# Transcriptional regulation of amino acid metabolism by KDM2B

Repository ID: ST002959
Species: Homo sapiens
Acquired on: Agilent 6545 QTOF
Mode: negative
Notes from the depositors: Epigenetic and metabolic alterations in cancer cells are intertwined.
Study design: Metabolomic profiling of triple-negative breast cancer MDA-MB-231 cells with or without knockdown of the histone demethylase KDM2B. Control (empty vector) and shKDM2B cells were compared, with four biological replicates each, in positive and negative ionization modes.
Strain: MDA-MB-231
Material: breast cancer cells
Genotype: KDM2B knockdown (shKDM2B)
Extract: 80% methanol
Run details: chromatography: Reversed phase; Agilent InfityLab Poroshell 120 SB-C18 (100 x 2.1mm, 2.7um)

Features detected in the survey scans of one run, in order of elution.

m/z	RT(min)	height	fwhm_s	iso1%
236.041	18.75	4.3e5	38	-
179.014	18.76	4.4e5	35	-
274.061	18.76	3.7e5	41	-
174.023	18.77	6.8e5	43	-
150.025	18.77	4.7e5	48	-
140.993	18.77	4.0e5	57	17
217.034	18.80	2.3e6	48	-
304.052	18.80	3.8e5	49	-
306.045	18.83	1.3e6	49	-
216.038	18.83	5.6e5	46	-
262.038	18.84	4.1e6	49	-
260.046	18.84	8.4e5	47	-
261.042	18.86	2.5e6	50	-
305.049	18.87	9.2e5	51	-
307.041	18.87	7.3e5	48	-
96.959	19.87	2.6e6	64	-
